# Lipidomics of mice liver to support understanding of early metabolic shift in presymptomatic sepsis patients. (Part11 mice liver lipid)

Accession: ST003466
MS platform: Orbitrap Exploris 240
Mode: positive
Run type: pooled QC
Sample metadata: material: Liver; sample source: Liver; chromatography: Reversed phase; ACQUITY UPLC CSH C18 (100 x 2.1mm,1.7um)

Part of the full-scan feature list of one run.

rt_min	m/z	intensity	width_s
9.65	966.561	7.8e5	14
9.65	994.558	6.0e5	10
9.66	894.555	1.7e6	14
9.66	864.072	6.9e5	10
9.66	425.279	6.6e5	11
9.66	769.556	6.5e5	12
9.66	830.579	6.4e5	10
9.66	821.549	5.7e5	10
9.66	227.448	3.5e5	9
9.67	850.563	1.9e6	12
9.67	1227.388	7.7e5	9
9.67	896.559	5.4e5	5
9.67	836.514	4.6e5	18
9.68	833.088	1.5e6	8
9.68	1162.234	1.4e6	9
9.68	830.503	1.1e6	11
9.68	796.569	1.1e6	7
9.68	962.538	6.8e5	15
9.68	1261.877	5.7e5	8
9.68	1225.350	4.8e5	7
9.69	815.537	2.5e6	12
9.69	821.593	1.6e6	9
9.69	1226.360	9.6e5	7
9.69	1238.380	6.3e5	7
9.69	202.647	5.6e5	12
9.69	980.336	5.4e5	5
9.69	833.638	4.7e5	4
9.71	202.653	1.3e6	10
9.71	824.555	1.3e6	11
9.71	1160.233	1.2e6	10
9.71	820.549	1.1e6	7
9.71	883.688	9.4e5	10
9.71	202.904	6.4e5	9
9.71	1236.839	6.0e5	7
9.71	790.612	6.0e5	9
9.71	770.606	5.3e5	12
9.71	813.558	5.0e5	5
9.71	227.451	4.9e5	12
9.71	967.567	4.5e5	12
9.71	1234.376	4.4e5	7
9.71	202.898	4.3e5	9
9.72	424.778	1.2e6	10
9.72	811.732	1.1e6	9
9.72	969.567	4.6e5	5
9.73	814.535	4.2e6	12
9.73	927.269	4.0e6	10
9.73	809.585	1.9e6	14
9.73	900.571	1.0e6	14
9.73	1132.200	8.9e5	13
9.73	1225.848	7.7e5	7
9.73	1260.878	7.2e5	9
9.73	1226.876	7.0e5	7
9.73	868.651	5.9e5	5
9.73	952.303	4.8e5	7
9.73	526.432	3.8e5	16
9.74	849.560	4.0e6	11
9.74	829.576	1.4e6	9
9.74	895.559	1.1e6	12
9.74	821.050	1.0e6	9
9.74	876.504	8.2e5	10
9.74	806.570	6.9e5	16
9.74	898.491	4.4e5	13
9.75	890.538	6.7e5	12
9.75	825.557	5.3e5	7
9.76	880.158	1.1e6	16
9.76	1195.220	5.5e5	10
9.77	1164.139	3.5e5	7
9.78	808.583	3.3e6	15
9.78	858.598	1.2e6	9
9.78	907.243	5.4e5	4
9.78	611.186	4.6e5	3
9.79	878.159	2.5e6	9
9.79	879.158	2.3e6	10
9.79	818.568	2.2e6	10
9.79	881.158	8.3e5	13
9.79	910.213	5.4e5	7
9.79	868.654	4.4e5	10
9.79	1194.219	4.3e5	10
9.80	939.232	3.5e6	9
9.80	890.282	3.4e6	10
9.80	899.140	2.7e6	8
9.80	895.070	6.4e5	9
9.80	892.544	4.3e5	5
9.80	438.379	3.6e5	5
9.81	877.158	2.4e6	15
9.81	921.203	2.0e6	8
9.81	920.201	1.8e6	11
9.81	862.251	7.1e5	9
9.81	896.301	5.1e5	6
9.81	895.097	5.1e5	3
9.83	915.116	5.2e6	8
9.83	908.199	5.6e5	8
9.83	912.212	4.0e5	14
9.84	901.135	2.3e6	9
9.84	940.231	2.0e6	9
9.84	1196.219	3.8e5	9
9.85	900.141	2.4e6	8
9.85	587.465	8.0e5	11
9.86	1066.133	5.3e5	8
9.86	389.397	3.3e5	17
9.87	1087.252	8.3e5	9
9.87	1086.247	7.0e5	12
9.87	603.439	7.0e5	11
9.87	878.284	6.1e5	11
9.87	909.202	5.5e5	7
9.87	819.212	4.4e5	9
9.88	816.214	2.1e6	10
9.88	1073.235	1.9e6	10
9.88	1072.233	1.7e6	11
9.88	1100.266	1.4e6	11
9.88	582.509	9.7e5	9
9.88	1065.133	4.9e5	9
9.88	1050.205	3.4e5	10
9.89	815.214	2.5e6	11
9.89	852.249	1.4e6	16
9.89	588.468	3.7e5	9
9.91	817.213	1.8e6	9
9.95	936.304	7.0e5	13
9.95	938.303	5.0e5	12
9.99	1060.308	9.4e5	10
9.99	1045.289	5.0e5	17
9.99	371.241	4.5e5	16
9.99	1024.179	3.3e5	5
10.00	760.237	2.8e6	11
10.00	1030.278	1.3e6	10
10.00	1058.312	1.1e6	8
10.00	937.305	6.2e5	14
10.00	738.550	4.2e5	10
10.01	1031.278	1.3e6	10
10.01	945.571	3.5e5	3
10.02	1002.246	2.7e6	10
10.02	848.615	8.1e5	15
10.02	733.621	4.2e5	7
10.03	1059.310	1.2e6	8
10.04	877.573	1.2e6	13
10.04	970.556	8.6e5	13
10.04	1266.356	6.9e5	7
10.04	794.606	5.5e5	12
10.06	768.555	3.4e6	10
10.06	840.069	1.2e6	10
10.06	943.565	6.4e5	14
10.06	929.250	5.5e5	10
10.07	809.084	3.0e6	10
10.07	1225.884	1.7e6	8
10.07	1224.376	1.6e6	9
10.07	866.544	9.3e5	12
10.07	906.548	7.2e5	12
10.07	748.586	6.9e5	9
10.07	873.559	6.4e5	12
10.08	870.552	2.9e6	14
10.08	1191.388	1.9e6	8
10.08	203.086	1.6e6	10
10.08	1198.874	1.5e6	8
10.08	1191.888	1.4e6	7
10.08	807.076	8.1e5	10
10.08	1248.368	7.5e5	8
10.08	860.696	6.3e5	10
10.08	795.606	5.2e5	5
10.08	871.050	3.7e5	6
10.09	942.559	1.4e6	13
10.09	1233.364	1.0e6	7
10.09	1226.378	8.1e5	10
10.09	770.560	5.7e5	7
10.09	1000.514	5.0e5	4
10.09	227.448	4.4e5	6
10.10	805.575	2.7e6	9
10.10	810.085	7.0e5	12
10.10	1044.292	7.0e5	14
10.10	1232.364	6.7e5	10
10.11	797.591	3.3e6	9
10.11	1224.876	2.4e6	8
10.11	806.575	1.8e6	10
10.11	412.778	1.6e6	9
10.11	818.609	1.5e6	10
10.11	871.559	1.4e6	13
10.11	1201.379	1.3e6	8
10.11	859.692	1.1e6	12
10.11	874.572	7.8e5	10
10.11	1239.373	6.8e5	7
10.11	1248.879	6.1e5	5
10.11	855.574	5.7e5	12
10.11	944.565	5.4e5	8
10.12	1190.389	1.3e6	8
10.12	839.569	1.2e6	10
10.12	967.211	1.0e6	11
10.12	893.558	7.3e5	15
10.12	1233.869	7.0e5	9
10.12	892.545	6.3e5	12
10.12	939.542	6.1e5	16
10.12	1263.855	5.9e5	7
10.12	1044.306	5.2e5	7
10.12	866.045	4.7e5	5
10.12	834.552	3.6e5	9
10.13	786.524	5.0e6	10
10.13	1198.374	1.4e6	7
10.13	969.207	1.0e6	11
10.13	907.556	6.1e5	12
10.13	1241.353	6.0e5	10
10.13	1267.366	5.1e5	4
10.13	477.756	5.0e5	10
